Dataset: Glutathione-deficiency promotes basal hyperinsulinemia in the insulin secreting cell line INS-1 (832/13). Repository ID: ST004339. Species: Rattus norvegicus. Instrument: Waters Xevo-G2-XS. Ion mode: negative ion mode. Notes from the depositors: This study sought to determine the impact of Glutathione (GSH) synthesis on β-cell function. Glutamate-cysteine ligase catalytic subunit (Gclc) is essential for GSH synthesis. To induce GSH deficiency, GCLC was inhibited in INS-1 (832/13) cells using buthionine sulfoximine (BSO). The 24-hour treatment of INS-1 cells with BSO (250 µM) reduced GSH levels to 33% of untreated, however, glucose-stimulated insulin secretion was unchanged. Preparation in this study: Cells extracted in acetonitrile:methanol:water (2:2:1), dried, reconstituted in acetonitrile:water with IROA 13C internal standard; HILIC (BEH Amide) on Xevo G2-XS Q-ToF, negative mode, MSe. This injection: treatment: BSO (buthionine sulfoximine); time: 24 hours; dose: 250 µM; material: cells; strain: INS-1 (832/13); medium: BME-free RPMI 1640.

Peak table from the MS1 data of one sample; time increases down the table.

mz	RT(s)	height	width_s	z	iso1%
372.960	477	4.0e4	4	-	-
355.933	477	8.1e3	4	-	-
248.970	477	6.4e3	7	-	-
218.945	477	5.5e3	3	-	-
416.973	477	5.3e3	2	-	-
606.074	477	4.0e4	10	1	17
742.067	477	1.3e4	2	1	22
1016.463	477	4.9e4	2	2	117
1137.529	477	2.1e4	2	2	115
373.945	477	2.1e4	2	-	-
540.052	477	8.1e3	7	-	-
236.904	477	8.0e3	3	-	-
677.301	477	6.5e3	2	3	82
328.924	477	6.1e3	3	-	-
518.982	478	1.3e4	8	-	-
758.350	478	6.0e3	2	-	-
234.914	478	1.7e4	3	-	-
572.181	478	6.2e3	2	-	-
247.035	479	1.4e4	2	-	-
159.055	479	9.2e3	2	1	17
411.117	479	5.8e3	3	-	-
587.132	479	3.0e4	5	-	-
425.080	479	2.6e4	14	-	-
305.067	479	8.9e3	3	2	25
800.831	479	6.8e3	3	2	86
1097.488	479	6.2e4	2	2	118
812.363	479	1.1e4	2	-	-
749.186	479	1.9e4	2	1	30
731.320	479	1.3e4	2	3	100
523.074	479	1.1e4	3	2	38
398.534	479	1.0e4	2	2	27
495.956	479	7.6e3	4	-	-
500.101	479	5.7e3	3	-	-
566.181	480	2.0e4	2	1	27
1047.167	480	6.9e3	2	-	-
798.077	480	6.3e3	3	-	-
480.945	480	6.8e4	3	-	-
402.010	480	4.8e4	3	-	-
482.199	480	2.1e4	2	-	-
552.167	480	1.4e4	2	1	28
